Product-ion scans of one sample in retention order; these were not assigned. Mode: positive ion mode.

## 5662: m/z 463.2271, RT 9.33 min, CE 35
463.2270:100 364.1590:14 376.1950:10 253.8683:6 433.2127:5 132.0455:5 349.9008:4 93.9971:4 103.8479:4 96.0170:4 131.8313:4 117.0035:4 125.0214:4 105.1387:4

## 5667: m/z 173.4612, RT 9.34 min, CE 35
147.3559:100 173.4591:87 147.3656:76 147.3747:62 147.3847:50 147.3381:46 76.9625:45 62.6321:43 109.9866:43 56.9775:42 61.5395:40 62.7476:39 113.8076:39

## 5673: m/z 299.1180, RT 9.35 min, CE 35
167.0534:100 239.0858:63 299.1179:57 70.0648:29 138.0266:28 210.0591:27 83.9090:22 226.8880:20 194.8252:18 226.2329:18 94.9458:17

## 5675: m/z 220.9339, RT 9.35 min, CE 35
90.9762:100 212.1516:33 61.0854:29 164.9943:28 66.0971:28 65.0158:27 161.8721:26 202.1339:26

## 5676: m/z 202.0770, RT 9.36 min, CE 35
202.0770:100 60.9295:3 174.2239:3 188.9356:3 83.9400:3 147.8435:3 52.9671:3

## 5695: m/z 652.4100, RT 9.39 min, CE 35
169.1329:100 343.1007:76 200.7680:72 191.8122:67

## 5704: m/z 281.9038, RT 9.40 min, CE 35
173.4600:100 90.9763:63 195.8496:25 131.5228:24 72.4410:23 81.3581:23 256.2228:22 92.5964:22 142.4460:21 57.2460:21 56.1643:20 76.5396:20

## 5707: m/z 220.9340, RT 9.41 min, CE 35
90.9762:100 87.9002:37 70.0156:35 125.0317:34 88.0588:32

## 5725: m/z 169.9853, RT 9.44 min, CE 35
169.9852:100 147.3550:19 147.3638:14 147.3724:14 147.3359:10 147.3279:10 147.3456:9 73.1898:8 124.6703:8 105.5636:7

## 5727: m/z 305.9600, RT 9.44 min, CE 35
169.9852:100 219.1736:5

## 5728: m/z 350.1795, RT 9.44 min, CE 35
350.1796:100 90.9763:8 205.0575:6 251.1108:6 89.0594:4 179.0415:4 230.2410:4 92.1233:4 139.8446:3 120.9780:3 81.0392:3 87.9477:3 147.0064:3

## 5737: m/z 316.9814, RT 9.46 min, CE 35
169.9853:100

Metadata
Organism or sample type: Homo sapiens
Acquired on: Obitrap ID-X Tribrid
Decomposition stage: Fresh
Time: 2-10 days (fresh, pre-placement)
Clinical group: deceased body donor
Material: tibial bone
Method: HILIC, positive ESI, metabolomics
Project: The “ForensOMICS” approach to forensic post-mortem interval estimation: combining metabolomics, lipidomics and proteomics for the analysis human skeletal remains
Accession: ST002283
